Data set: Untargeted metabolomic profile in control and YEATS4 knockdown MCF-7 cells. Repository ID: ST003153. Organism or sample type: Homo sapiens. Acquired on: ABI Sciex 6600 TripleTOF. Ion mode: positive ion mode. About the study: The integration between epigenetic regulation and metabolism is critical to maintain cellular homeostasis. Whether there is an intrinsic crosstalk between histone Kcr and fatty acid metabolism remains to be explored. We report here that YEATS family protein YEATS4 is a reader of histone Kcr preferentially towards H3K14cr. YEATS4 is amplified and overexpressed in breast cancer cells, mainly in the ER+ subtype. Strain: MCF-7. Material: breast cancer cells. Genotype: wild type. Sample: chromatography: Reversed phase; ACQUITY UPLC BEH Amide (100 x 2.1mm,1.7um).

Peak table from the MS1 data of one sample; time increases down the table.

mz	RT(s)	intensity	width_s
568.208	412	4.8e3	3
133.065	412	3.3e3	5
384.564	412	2.6e3	5
948.777	412	2.6e3	3
401.242	412	2.5e3	3
359.169	412	2.3e3	3
949.023	412	2.1e3	3
531.156	412	2.1e3	8
437.557	412	1.7e3	5
546.227	412	1.7e3	4
801.481	413	8.2e3	4
580.039	413	7.0e3	7
358.136	413	4.2e3	5
417.247	413	1.8e3	6
362.171	413	1.8e3	3
690.142	413	1.7e3	6
708.109	413	1.6e3	4
554.145	413	1.6e3	5
210.975	413	1.6e3	8
374.109	413	1.6e3	4
342.178	413	1.5e3	5
171.101	413	1.5e3	18
218.158	413	3.6e3	5
404.230	413	2.8e3	5
185.083	413	2.8e3	17
431.242	413	2.6e3	5
307.089	413	2.2e3	6
364.080	413	2.1e3	12
952.507	413	2.0e3	3
452.061	413	1.9e3	12
330.085	414	8.1e3	8
397.180	414	4.5e3	21
756.421	414	3.6e3	4
456.228	414	3.3e3	3
682.155	414	3.3e3	4
346.063	414	2.2e3	5
586.356	414	2.0e3	4
129.070	414	1.8e3	40
1014.575	414	1.7e3	5
298.107	414	1.6e3	7
454.160	414	1.6e3	4
182.064	414	1.5e3	5
506.228	414	1.5e3	3
448.231	415	4.7e3	4
874.491	415	4.3e3	3
472.260	415	2.2e3	4
460.260	415	1.2e4	3
437.746	415	4.4e3	3
427.068	415	3.5e3	7
83.062	415	3.2e3	5
988.194	416	5.6e3	5
497.077	416	4.1e3	5
268.113	416	3.2e3	12
363.005	416	2.7e3	5
196.079	416	2.2e3	13
781.376	416	1.5e3	4
347.038	417	1.3e4	8
97.031	417	9.9e3	7
649.106	417	9.4e3	5
132.080	417	8.8e3	4
180.094	417	7.9e3	3
216.024	417	5.9e3	4
536.101	417	5.2e3	3
290.032	417	4.5e3	3
671.089	417	3.5e3	4
875.190	417	3.3e3	3
558.084	417	3.3e3	3
821.136	417	2.5e3	3
407.789	417	2.5e3	3
619.100	417	2.0e3	3
90.058	417	1.5e3	4
390.212	417	1.5e3	4
511.117	417	9.2e3	3
114.069	417	8.1e3	4
194.039	417	3.9e3	3
519.148	417	3.8e3	3
813.188	417	2.6e3	3
502.270	417	1.6e3	4
261.166	417	1.5e3	14
432.238	417	1.5e3	3
274.103	418	8.9e3	3
269.086	418	8.2e3	3
315.070	418	7.7e3	4
264.048	418	6.8e3	3
378.087	418	6.3e3	3
292.114	418	6.1e3	3
360.074	418	4.9e3	3
637.162	418	4.1e3	3
538.137	418	3.9e3	3
516.155	418	3.6e3	3
983.026	418	2.3e3	3
579.330	418	2.0e3	3
498.762	418	2.0e3	5
857.469	418	1.9e3	6
364.078	418	1.9e3	9
612.210	418	1.8e3	5
593.113	418	1.7e3	3
571.162	418	1.7e3	6
237.206	418	1.5e3	4
778.133	418	1.5e3	3
